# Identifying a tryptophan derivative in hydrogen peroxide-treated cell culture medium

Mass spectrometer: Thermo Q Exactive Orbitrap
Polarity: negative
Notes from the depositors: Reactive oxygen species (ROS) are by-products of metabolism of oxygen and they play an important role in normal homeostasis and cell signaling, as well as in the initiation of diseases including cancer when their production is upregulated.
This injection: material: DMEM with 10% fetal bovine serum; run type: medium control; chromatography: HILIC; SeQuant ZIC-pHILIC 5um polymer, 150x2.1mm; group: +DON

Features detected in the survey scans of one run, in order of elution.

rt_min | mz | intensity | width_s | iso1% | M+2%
14.32 | 216.919 | 1.3e5 | 39 | - | -
14.32 | 94.963 | 4.5e4 | 22 | - | -
14.32 | 158.009 | 3.1e4 | 12 | - | -
14.32 | 332.881 | 2.5e4 | 16 | - | -
14.34 | 96.976 | 2.1e5 | 10 | - | -
14.34 | 262.953 | 4.1e4 | 7 | - | -
14.34 | 366.927 | 3.8e4 | 8 | - | -
14.36 | 288.950 | 2.1e5 | 8 | - | -
14.36 | 210.972 | 1.4e5 | 7 | - | -
14.36 | 254.904 | 1.2e5 | 19 | - | -
14.36 | 272.915 | 9.9e4 | 32 | - | -
14.36 | 186.964 | 8.0e4 | 8 | - | -
14.36 | 228.921 | 7.2e4 | 7 | - | -
14.36 | 287.953 | 5.4e4 | 8 | - | -
14.36 | 270.939 | 3.8e4 | 7 | - | -
14.36 | 238.901 | 3.7e4 | 15 | - | -
14.36 | 208.937 | 3.4e4 | 7 | - | -
14.36 | 209.975 | 3.2e4 | 8 | - | -
14.36 | 289.949 | 2.6e4 | 7 | - | -
14.36 | 192.909 | 2.6e4 | 18 | - | -
14.39 | 200.986 | 6.5e4 | 11 | - | -
14.39 | 175.936 | 6.2e4 | 44 | - | -
14.39 | 158.934 | 5.8e4 | 18 | - | -
14.39 | 336.869 | 3.4e4 | 12 | - | -
14.39 | 205.832 | 2.4e4 | 39 | - | -
14.41 | 98.966 | 1.4e5 | 5 | - | -
14.41 | 238.891 | 5.2e4 | 10 | - | -
14.41 | 254.856 | 2.4e4 | 8 | - | -
14.43 | 80.964 | 8.7e4 | 8 | - | -
14.46 | 91.039 | 8.3e4 | 17 | - | -
14.46 | 93.018 | 5.5e4 | 258 | - | -
14.46 | 212.834 | 3.2e4 | 83 | - | -
14.48 | 412.844 | 5.9e4 | 14 | - | -
14.48 | 308.048 | 3.7e4 | 11 | - | -
14.48 | 434.814 | 2.8e4 | 18 | - | -
14.48 | 256.890 | 2.7e4 | 15 | - | -
14.48 | 203.834 | 2.7e4 | 52 | - | -
14.50 | 194.879 | 2.2e5 | 8 | - | -
14.50 | 218.905 | 1.0e5 | 22 | - | -
14.50 | 156.938 | 5.2e4 | 10 | - | -
14.50 | 434.827 | 5.1e4 | 16 | - | -
14.50 | 218.913 | 3.1e4 | 12 | - | -
14.50 | 332.838 | 3.0e4 | 15 | - | -
14.50 | 353.548 | 2.9e4 | 14 | - | -
14.50 | 330.851 | 2.6e4 | 24 | - | -
14.50 | 279.347 | 2.5e4 | 16 | - | -
14.50 | 187.000 | 2.4e4 | 16 | - | -
14.52 | 292.895 | 2.3e5 | 12 | - | -
14.52 | 136.939 | 2.2e5 | 16 | 15 | 11
14.52 | 314.865 | 1.4e5 | 15 | 10 | 28
14.52 | 97.963 | 1.4e5 | 12 | - | -
14.52 | 79.956 | 1.4e5 | 11 | - | -
14.52 | 232.874 | 1.0e5 | 16 | - | -
14.52 | 98.973 | 7.7e4 | 8 | - | -
14.52 | 134.915 | 6.0e4 | 18 | - | -
14.52 | 178.912 | 4.6e4 | 15 | - | -
14.52 | 197.922 | 3.9e4 | 10 | - | -
14.52 | 100.959 | 3.9e4 | 12 | - | -
14.52 | 214.832 | 3.3e4 | 84 | - | -
14.52 | 196.973 | 3.2e4 | 14 | - | -
14.52 | 905.070 | 2.9e4 | 15 | - | -
14.52 | 97.221 | 2.8e4 | 8 | - | -
14.52 | 628.521 | 2.8e4 | 18 | - | -
14.52 | 157.132 | 2.8e4 | 15 | - | -
14.52 | 96.697 | 2.8e4 | 11 | - | -
14.52 | 461.775 | 2.7e4 | 15 | - | -
14.52 | 255.894 | 2.6e4 | 15 | - | -
14.52 | 235.170 | 2.6e4 | 14 | - | -
14.52 | 390.863 | 2.5e4 | 5 | - | -
14.54 | 330.842 | 1.5e5 | 16 | - | -
14.54 | 236.883 | 9.4e4 | 14 | - | -
14.54 | 198.918 | 7.9e4 | 12 | - | -
14.54 | 198.927 | 7.1e4 | 12 | - | -
14.54 | 232.883 | 6.4e4 | 30 | - | -
14.54 | 180.942 | 4.9e4 | 20 | - | -
14.54 | 120.937 | 4.2e4 | 19 | - | -
14.54 | 272.905 | 3.0e4 | 16 | - | -
14.54 | 226.271 | 2.4e4 | 13 | - | -
14.54 | 211.001 | 2.3e4 | 9 | - | -
14.54 | 279.344 | 2.3e4 | 11 | - | -
14.54 | 95.951 | 2.2e4 | 11 | - | -
14.57 | 290.968 | 2.5e5 | 13 | 11 | -
14.57 | 172.957 | 2.3e5 | 5 | - | -
14.57 | 388.936 | 1.0e5 | 9 | - | -
14.57 | 98.936 | 6.2e4 | 9 | - | -
14.57 | 145.050 | 5.9e4 | 7 | - | -
14.57 | 196.872 | 3.2e4 | 14 | - | -
14.57 | 450.792 | 2.9e4 | 18 | - | -
14.57 | 91.005 | 2.7e4 | 37 | - | -
14.57 | 628.528 | 2.7e4 | 15 | - | -
14.57 | 259.839 | 2.6e4 | 18 | - | -
14.59 | 575.249 | 2.4e4 | 11 | - | -
14.61 | 144.979 | 5.1e4 | 9 | - | -
14.61 | 130.040 | 3.7e4 | 11 | - | -
14.63 | 83.024 | 2.4e5 | 51 | - | -
14.63 | 109.040 | 2.3e5 | 11 | - | -
14.63 | 96.976 | 1.1e5 | 8 | - | -
14.63 | 145.051 | 1.0e5 | 8 | - | -
14.63 | 91.029 | 9.5e4 | 14 | - | -
14.63 | 136.051 | 8.3e4 | 7 | - | -
